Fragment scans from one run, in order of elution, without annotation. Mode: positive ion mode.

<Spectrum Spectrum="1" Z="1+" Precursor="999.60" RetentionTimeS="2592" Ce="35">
<peak_mz>641.29 542.26 754.38 413.12 979.96 961.16 977.81 342.25 968.23 981.32</peak_mz>
<rel>100.00 58.89 36.99 21.19 15.32 14.06 12.66 12.12 9.77 9.71</rel>
</Spectrum>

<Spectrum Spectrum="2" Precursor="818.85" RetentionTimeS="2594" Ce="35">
<peak_mz>769.59 783.53 587.00 775.43 781.98 782.82 767.43 678.80 646.16 781.08</peak_mz>
<rel>100.00 17.30 16.43 9.31 8.69 7.37 6.88 6.78 4.52 4.12</rel>
</Spectrum>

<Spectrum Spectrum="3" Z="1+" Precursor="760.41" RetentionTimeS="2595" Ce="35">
<peak_mz>629.30 611.28 742.39 383.13 443.33 593.27 667.62 530.35 601.28 741.66</peak_mz>
<rel>100.00 98.93 18.24 11.60 11.49 8.36 7.26 7.03 6.95 6.26</rel>
</Spectrum>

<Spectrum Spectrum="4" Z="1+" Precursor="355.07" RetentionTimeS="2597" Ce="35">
<peak_mz>267.02 285.05 337.09 339.12 336.31</peak_mz>
<rel>100.00 15.25 6.35 3.92 2.64</rel>
</Spectrum>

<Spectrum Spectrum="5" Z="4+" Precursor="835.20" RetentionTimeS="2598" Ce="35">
<peak_mz>765.82 822.36 758.51 1008.97 780.30 803.07 765.11 817.80 932.53 759.55</peak_mz>
<rel>100.00 99.66 92.19 91.06 74.51 66.50 62.16 57.71 45.09 44.70</rel>
</Spectrum>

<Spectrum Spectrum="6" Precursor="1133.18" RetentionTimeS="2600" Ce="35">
<peak_mz>1116.55 1100.28 1119.21 1039.03 1071.17 1060.66 1117.61 1114.53 1115.58 1081.73</peak_mz>
<rel>100.00 48.05 22.79 22.01 21.90 21.51 18.16 17.81 16.91 16.41</rel>
</Spectrum>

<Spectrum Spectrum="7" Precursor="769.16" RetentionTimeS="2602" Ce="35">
<peak_mz>697.91 653.92 703.97 656.58 714.24 587.01 739.96 637.56 654.77 751.42</peak_mz>
<rel>100.00 77.60 70.28 69.01 65.59 64.82 63.59 59.12 51.85 46.69</rel>
</Spectrum>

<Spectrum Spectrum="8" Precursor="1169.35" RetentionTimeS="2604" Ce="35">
<peak_mz>968.86 1153.33 1088.70 1046.03 1152.67 1025.72 1017.40 782.09 857.85 1008.56</peak_mz>
<rel>100.00 67.76 62.36 59.65 50.19 47.90 42.50 42.23 41.63 27.00</rel>
</Spectrum>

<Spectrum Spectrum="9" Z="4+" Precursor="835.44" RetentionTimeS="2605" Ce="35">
<peak_mz>822.05 817.22 1008.83 816.37 758.63 1291.15 911.75 890.63 822.84 932.80</peak_mz>
<rel>100.00 81.54 47.56 34.79 33.40 29.22 26.90 25.07 23.75 23.67</rel>
</Spectrum>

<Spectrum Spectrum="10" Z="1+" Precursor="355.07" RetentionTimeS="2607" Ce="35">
<peak_mz>267.03 284.88 336.91 339.05</peak_mz>
<rel>100.00 17.24 9.55 4.69</rel>
</Spectrum>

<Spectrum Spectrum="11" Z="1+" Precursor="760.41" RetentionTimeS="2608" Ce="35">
<peak_mz>629.31 611.44 742.48 530.17 741.61 383.08 610.83 593.31 601.41 512.24</peak_mz>
<rel>100.00 81.54 24.46 13.53 12.41 11.36 10.91 10.23 8.77 7.84</rel>
</Spectrum>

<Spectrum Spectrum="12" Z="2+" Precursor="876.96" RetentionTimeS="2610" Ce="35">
<peak_mz>710.57 745.96 926.61 1322.82 1025.64 859.10 855.45 1096.74 827.59 1606.88</peak_mz>
<rel>100.00 14.56 13.44 11.05 9.79 5.23 4.44 4.41 3.63 3.31</rel>
</Spectrum>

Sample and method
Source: Homo sapiens
MS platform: Thermo LTQ XL
Study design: In-gel proteomic characterization of pooled exercise-induced sweat to deepen coverage of the sweat protein content. Pooled sweat was separated on two SDS-PAGE gels with different loading (peptide-based vs protein-based), and gel slices were analysed.
Treatment: exercise on treadmill
Material: sweat
Method: gel loaded with 2ug_Protein
Fraction: gel slice P
Study: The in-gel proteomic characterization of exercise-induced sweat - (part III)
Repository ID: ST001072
